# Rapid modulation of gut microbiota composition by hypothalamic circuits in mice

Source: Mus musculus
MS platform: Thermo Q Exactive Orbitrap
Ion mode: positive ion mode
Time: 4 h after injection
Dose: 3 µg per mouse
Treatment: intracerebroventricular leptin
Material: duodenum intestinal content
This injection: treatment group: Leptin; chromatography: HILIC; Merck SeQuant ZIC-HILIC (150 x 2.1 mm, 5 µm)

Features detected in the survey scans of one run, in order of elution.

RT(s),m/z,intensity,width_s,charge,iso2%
439,410.2100,1.5e5,19,-,-
439,135.0916,1.3e5,36,-,-
439,123.0854,7.3e4,52,-,-
439,112.0757,4.7e4,23,-,-
442,107.0716,1.2e6,10,-,-
442,138.0429,1.0e6,10,-,-
442,187.1077,2.5e5,16,-,-
442,170.0811,2.5e5,16,-,-
442,170.0923,1.4e5,16,-,-
442,461.2776,8.0e4,19,-,-
442,117.1022,4.0e4,52,-,-
445,258.1081,1.7e6,13,-,-
445,90.0549,1.2e6,134,-,-
445,788.5428,1.2e6,19,1,13
445,152.0705,9.0e5,13,-,-
445,112.0505,7.3e5,13,-,-
445,210.1123,4.9e5,16,-,-
445,151.0865,4.8e5,13,-,-
445,413.2753,3.9e5,13,-,-
445,85.0279,2.8e5,13,-,-
445,528.3752,1.7e5,10,-,-
445,101.0710,1.6e5,55,-,-
445,122.0601,1.4e5,42,-,-
445,212.1491,1.3e5,23,-,-
445,288.1800,1.2e5,36,-,-
445,81.0253,6.8e4,29,-,-
445,521.5117,6.1e4,23,-,-
445,271.1366,5.5e4,26,-,-
448,505.1925,9.7e5,13,1,-
448,316.2842,9.5e5,10,-,-
448,514.3018,5.4e5,16,-,-
448,215.1387,3.5e5,16,-,-
448,387.2598,2.6e5,13,-,-
448,219.1358,2.3e5,16,-,-
448,144.0655,2.1e5,45,-,-
448,522.2190,1.8e5,13,-,-
448,148.0968,1.4e5,49,-,-
448,76.0758,1.3e5,19,-,-
448,136.0756,1.2e5,23,-,-
448,152.1070,1.2e5,36,-,-
448,98.0964,8.6e4,13,-,-
448,814.5527,8.2e4,16,-,-
448,83.0740,6.2e4,19,-,-
451,222.0970,1.8e6,13,-,-
451,204.0866,1.4e6,13,-,-
451,439.2909,6.7e5,23,1,-
451,73.0761,5.4e5,13,-,-
451,540.3752,3.0e5,23,1,-
451,385.2805,2.3e5,16,-,-
451,380.2175,2.2e5,13,-,-
451,126.0549,2.0e5,29,-,-
451,124.0757,2.0e5,19,-,-
451,246.1698,1.9e5,23,-,-
451,447.2618,1.7e5,32,-,-
451,138.0548,1.5e5,10,-,-
451,158.1176,9.3e4,55,-,-
451,305.1706,8.8e4,19,-,-
451,114.0549,6.5e4,105,-,-
455,130.1590,1.6e6,49,1,-
455,535.3045,1.4e6,13,-,-
455,494.3603,1.1e6,10,-,-
455,362.2094,9.1e5,16,1,-
455,221.0953,7.2e5,16,-,-
455,416.3004,6.7e5,10,-,-
455,104.1069,6.1e5,16,-,-
455,374.2533,4.9e5,13,-,-
455,279.0794,3.9e5,19,-,-
455,532.2939,3.7e5,13,-,-
455,83.0394,3.6e5,65,-,-
455,514.3595,2.9e5,26,-,-
455,125.0709,1.8e5,65,-,-
455,145.1335,1.5e5,59,-,-
455,168.0654,1.5e5,29,-,-
455,110.0600,1.4e5,13,-,-
455,103.9552,1.2e5,55,-,-
455,112.1120,1.1e5,19,-,-
455,500.3439,1.0e5,32,-,-
455,153.1022,9.2e4,39,-,-
455,300.2012,9.1e4,59,-,-
455,213.1231,8.9e4,36,-,-
455,126.0913,7.8e4,26,-,-
455,239.1490,6.2e4,49,-,-
458,122.0964,1.2e6,62,-,-
458,415.2912,1.1e6,26,-,-
458,161.1361,7.3e5,10,-,-
458,390.2020,5.9e5,10,-,-
458,67.0418,4.8e5,88,-,-
458,142.0264,4.8e5,16,-,-
458,60.0810,3.6e5,45,-,-
458,444.2950,3.1e5,13,-,-
458,218.1034,2.4e5,13,-,-
458,232.1675,2.2e5,10,-,-
458,84.0663,1.8e5,59,-,-
458,293.1493,1.6e5,23,-,-
458,62.0602,1.6e5,45,-,-
458,298.1758,1.6e5,13,-,-
458,128.0706,1.2e5,49,-,-
458,71.0492,1.1e5,29,-,-
458,357.3553,1.1e5,88,-,-
458,106.0521,1.0e5,95,-,-
458,82.0527,9.0e4,68,-,-
458,89.5066,8.5e4,42,-,-
458,120.1018,7.6e4,69,-,-
458,83.0459,6.6e4,23,-,-
458,181.1334,6.1e4,55,-,-
458,93.0448,5.7e4,95,-,-
461,318.1810,1.6e6,10,-,-
461,70.0652,8.2e5,26,-,-
461,304.2115,6.8e5,16,-,-
461,304.1023,6.5e5,13,-,-
461,83.0806,5.0e5,26,-,-
461,141.1023,2.8e5,29,-,-
461,330.1908,2.6e5,16,-,-
461,220.1540,1.9e5,16,-,-
461,486.3283,1.8e5,13,-,-
461,80.0496,1.7e5,49,-,-
461,113.0709,1.3e5,62,-,-
461,226.1184,1.1e5,68,-,-
461,302.1967,1.1e5,36,-,-
461,306.2787,1.1e5,82,-,-
464,83.0630,1.2e6,26,-,-
464,508.3391,9.7e5,16,-,-
464,768.5525,7.5e5,13,1,-
464,679.3829,6.3e5,10,-,-
464,248.1518,5.0e5,10,-,-
464,402.2821,4.0e5,29,-,-
464,64.0160,3.6e5,39,-,-
464,348.1945,3.5e5,26,-,-
464,160.1187,2.4e5,13,-,-
464,445.2472,2.4e5,10,-,-
464,403.2345,2.0e5,13,-,-
464,416.2642,1.7e5,23,-,-
464,230.1862,1.4e5,13,-,-
464,160.1098,1.3e5,23,-,-
464,81.0473,1.3e5,36,-,-
464,265.1383,1.2e5,20,-,-
464,418.2795,1.2e5,13,-,-
464,126.0661,1.1e5,52,-,-
464,199.1440,1.1e5,20,-,-
464,388.2536,1.1e5,62,-,-
464,157.0973,9.9e4,49,-,-
464,167.1179,6.2e4,75,-,-
464,68.0496,6.1e4,65,-,-
468,233.1494,1.8e6,10,-,-
468,188.1280,1.3e6,13,-,-
468,413.2754,1.2e6,16,1,-
468,376.2226,8.8e5,16,1,-
468,297.1265,6.8e5,16,-,-
468,204.1230,6.6e5,16,-,-
468,101.0597,4.1e5,13,-,-
468,386.2169,3.2e5,10,-,-
468,171.1491,2.3e5,62,-,-
468,459.3174,2.0e5,16,-,-
468,506.3239,1.9e5,10,-,-
468,354.3364,1.3e5,186,-,-
468,213.1597,1.1e5,29,-,-
468,526.3600,9.9e4,16,-,-
468,111.0202,9.5e4,39,-,-
468,532.3133,9.1e4,16,-,-
468,117.0658,8.7e4,26,-,-
468,83.0492,7.9e4,138,-,-
468,96.0574,6.3e4,98,-,-
468,72.0445,6.2e4,59,-,-
468,125.1073,5.8e4,23,-,-
471,395.2902,9.4e5,10,-,-
471,110.0200,9.2e5,49,-,-
471,70.0652,8.1e5,23,-,-
471,440.2768,6.8e5,13,-,-
471,360.1947,6.1e5,13,-,-
471,381.3109,4.4e5,10,-,-
471,274.1759,4.3e5,16,-,-
471,459.2635,4.2e5,13,-,-
471,449.2757,4.2e5,13,-,-
471,160.1860,4.1e5,13,-,-
471,394.1798,3.2e5,13,-,-
471,204.0866,2.9e5,23,-,-
471,485.2676,1.8e5,16,-,-
471,171.1128,1.6e5,20,-,-
471,201.1232,1.6e5,29,-,-
471,417.2494,1.1e5,13,-,-
471,69.0448,1.1e5,55,-,-
471,155.1178,1.0e5,68,-,-
471,130.5332,9.5e4,62,-,-
471,282.2788,9.4e4,39,-,-
471,106.0525,9.4e4,33,-,-
471,170.1175,8.8e4,62,-,-
471,195.0877,8.5e4,55,-,-
471,153.0658,8.1e4,68,-,-
474,468.3445,1.5e6,10,-,-
474,379.2950,1.2e6,10,-,-
474,268.1038,8.4e5,16,-,-
474,138.0913,6.6e5,10,-,-
474,152.0567,6.3e5,23,-,-
474,128.0818,5.9e5,16,-,-
474,343.2951,5.0e5,13,-,-
474,498.3281,3.9e5,13,-,-
474,274.2009,2.7e5,20,-,-
474,546.3285,2.3e5,13,-,-
474,185.1284,2.3e5,29,-,-
474,314.2433,1.7e5,13,-,-
474,61.0287,1.6e5,46,-,-
474,139.0865,1.3e5,46,-,-
474,67.0292,7.5e4,131,-,-
478,155.0814,1.7e6,10,-,-
478,401.2755,1.5e6,16,-,-
478,206.0447,1.4e6,13,-,-
478,182.9851,9.8e5,39,-,-
478,425.2754,6.5e5,13,-,-
478,141.1135,4.4e5,39,-,-
478,88.0392,4.2e5,62,-,-
478,83.0810,3.5e5,36,-,-
478,66.0340,2.3e5,68,-,-
478,115.0865,1.9e5,52,-,-
478,195.1227,1.7e5,62,-,-
478,157.1335,1.7e5,23,-,-
478,127.0866,1.6e5,65,-,-
478,79.9898,1.5e5,65,-,-
478,190.1073,1.2e5,13,-,-
478,111.0553,1.1e5,56,-,-
478,184.9855,1.0e5,13,-,-
478,110.5218,9.8e4,52,-,-
478,134.0811,9.5e4,52,-,-
478,219.1338,4.8e4,20,-,-
481,512.3441,1.8e6,13,1,-
481,130.1087,1.3e6,13,-,-
481,146.1175,1.1e6,23,-,-
481,334.1791,8.4e5,10,1,-
481,124.0757,3.5e5,13,-,-
481,433.2461,3.3e5,13,-,-
481,445.3017,3.3e5,17,-,-
481,206.0845,2.8e5,26,-,-
481,105.0423,2.6e5,52,-,-
481,472.3127,1.4e5,20,-,-
481,122.0270,1.2e5,65,-,-
481,487.3123,9.7e4,13,-,-
481,153.1022,7.8e4,10,-,-
481,131.1178,7.1e4,17,-,-
484,304.1656,1.8e6,17,-,-
484,473.2967,5.7e5,20,-,-
484,838.6296,5.6e5,13,1,-
484,794.6041,4.7e5,13,1,-
484,181.0971,3.2e5,13,-,-
484,408.2488,2.9e5,20,-,-
484,224.0117,1.2e5,53,-,-
487,413.2754,1.6e6,13,-,-
487,793.5916,1.8e5,13,-,-
491,768.5868,1.5e6,13,1,-
491,387.2598,7.1e5,13,-,-
491,768.5523,4.6e5,17,-,-
491,350.2069,4.2e5,36,-,-
491,175.1076,2.9e5,10,-,-
491,318.1809,2.1e5,13,-,-
491,516.3391,1.5e5,20,-,-
491,140.0816,1.3e5,27,-,-
491,182.0811,1.1e5,13,-,-
494,217.1545,1.9e6,10,-,-
494,116.1069,7.9e5,17,-,-
494,526.3137,5.9e5,13,-,-
494,394.2330,1.9e5,20,-,-
494,83.0688,9.4e4,23,-,-
494,419.2316,6.9e4,20,-,-
498,399.2597,1.6e6,20,1,-
498,772.5839,1.1e6,13,-,-
498,176.1117,5.4e5,17,-,-
501,167.0835,8.5e5,10,-,-
501,732.5537,7.6e5,13,-,-
501,631.3658,4.8e5,16,-,-
504,336.1911,1.1e6,16,1,-
504,374.2281,6.5e5,13,-,-
504,889.7004,5.5e5,10,-,-
504,443.2858,5.1e5,20,-,-
504,104.1186,4.8e5,19,-,-
504,334.1787,3.9e5,16,-,-
504,527.3184,1.8e5,32,-,-
510,442.2654,1.8e6,13,1,-
510,429.2702,1.2e6,19,1,-
510,61.0399,1.1e6,29,-,-
510,74.0964,9.4e5,16,-,-
510,72.0808,6.1e5,13,-,-
513,417.2337,1.7e6,9,-,-
513,425.2752,1.7e6,16,1,-
513,88.1120,1.4e6,16,1,-
513,463.2549,1.3e6,13,-,-
513,209.0920,1.2e6,13,-,-
513,104.0775,1.2e6,22,-,-
513,138.1219,9.6e5,9,-,-
513,360.1910,9.2e5,16,-,-
513,320.1633,9.2e5,16,-,-
513,70.0651,7.4e5,19,-,-
513,530.2524,4.7e5,13,-,-
513,488.3078,4.7e5,13,-,-
513,75.0311,4.6e5,13,-,-
513,314.2068,3.6e5,19,-,-
513,477.2345,3.4e5,19,-,-
513,392.2173,2.5e5,19,-,-
513,364.1879,2.3e5,26,-,-
517,149.1365,1.8e6,13,-,-
517,134.0812,1.6e6,10,-,-
517,130.0973,1.4e6,10,-,-
517,360.2124,1.0e6,19,-,-
517,88.0757,9.6e5,13,-,-
517,326.2068,8.5e5,22,-,-
517,110.0199,7.5e5,42,-,-
517,146.9803,6.8e5,22,-,-
517,417.2704,4.3e5,16,-,-
517,205.1201,3.4e5,19,-,-
517,144.1020,3.3e5,22,-,-
517,83.0402,2.8e5,131,-,-
520,813.6837,1.9e6,10,1,-
520,276.1438,1.7e6,13,-,-
520,144.9821,1.3e6,26,-,-
520,116.0706,1.3e6,29,-,-
520,61.0399,1.2e6,16,-,-
520,126.0661,9.3e5,23,-,-
520,182.9850,9.1e5,29,-,-
520,496.3121,6.9e5,10,-,-
520,72.0808,6.1e5,23,-,-
520,587.2820,6.0e5,13,-,-
520,142.1227,5.9e5,13,-,-
520,235.1107,5.5e5,16,-,-
520,611.2663,3.7e5,19,-,-
520,444.2813,3.3e5,25,-,-
520,128.1071,3.1e5,22,-,-
520,204.1360,3.0e5,10,-,-
520,86.0600,2.9e5,38,-,-
520,174.1124,2.6e5,19,-,-
520,79.9897,2.2e5,26,-,-
523,302.1494,1.8e6,13,-,-
523,300.1914,1.8e6,22,1,-
523,731.6056,1.4e6,13,-,-
523,231.1700,1.1e6,10,-,-
523,390.2424,9.2e5,13,-,-
523,139.1130,7.6e5,19,-,-
523,759.6360,5.1e5,10,-,-
523,360.2314,3.5e5,26,-,-
523,371.2284,3.4e5,19,-,-
523,457.2468,3.0e5,22,-,-
523,445.2652,2.7e5,13,-,-
523,490.2659,2.2e5,13,-,-
523,87.0439,1.9e5,13,-,-
526,161.0919,1.7e6,13,-,-
526,318.2019,1.3e6,13,-,-
526,345.2129,1.2e6,13,-,-
526,150.0774,3.8e5,10,-,-
530,442.2655,1.5e6,13,-,-
530,415.2545,1.0e6,19,-,-
530,132.1380,5.6e5,16,-,-
530,719.5697,5.0e5,10,-,-
530,405.2141,2.3e5,35,-,-
530,246.1331,2.1e5,19,-,-
530,741.3923,1.5e5,13,-,-
530,194.0482,1.5e5,26,-,-
533,60.0811,6.6e5,48,-,-
533,130.1086,6.0e5,23,-,-
533,122.0712,5.4e5,16,-,-
533,560.3077,5.4e5,13,1,-
533,391.2005,4.9e5,13,-,-
533,474.2920,4.5e5,13,-,-
533,878.5340,3.7e5,19,-,-
533,70.0652,2.5e5,16,-,-
533,306.1476,1.9e5,23,-,-
533,359.1032,1.2e5,23,-,-
536,417.2339,1.8e6,13,-,-
536,346.1969,1.8e6,10,-,-
536,274.1758,9.4e5,32,1,-
536,184.0722,5.4e5,29,-,-
536,186.1124,5.2e5,13,-,-
536,112.0757,4.6e5,10,-,-
536,431.2496,4.1e5,19,-,-
536,352.1866,3.7e5,10,-,-
536,83.0810,3.4e5,42,-,-
536,131.0828,3.4e5,13,-,-
536,204.0867,2.3e5,13,-,-
536,171.1127,9.9e4,16,-,-
536,213.9828,8.6e4,48,-,-
536,96.0574,6.2e4,52,-,-
539,659.3396,6.3e5,16,1,-
539,171.1492,4.9e5,13,-,-
539,223.1076,4.9e5,13,-,-
539,176.1282,4.5e5,13,-,-
539,120.1004,3.2e5,29,-,-
539,377.1847,2.3e5,16,-,-
539,423.2237,2.1e5,16,-,-
543,512.3078,6.0e5,16,-,-
543,162.0759,4.8e5,16,-,-
543,433.2657,4.6e5,16,-,-
543,131.1179,3.7e5,13,-,-
543,489.2709,1.9e5,55,-,-
546,267.1337,8.9e5,16,1,-
546,630.3083,6.1e5,13,1,-
546,350.1740,4.1e5,13,-,-
546,154.0974,3.3e5,13,-,-
546,822.4030,1.5e5,13,1,-
546,92.0368,5.1e4,29,-,-
549,468.3083,1.8e6,10,-,-
549,158.0679,1.4e6,10,-,-
549,155.0687,1.3e6,10,-,-
549,104.0528,8.4e5,10,-,-
549,145.1335,8.0e5,13,-,-
549,172.0967,7.3e5,13,-,-
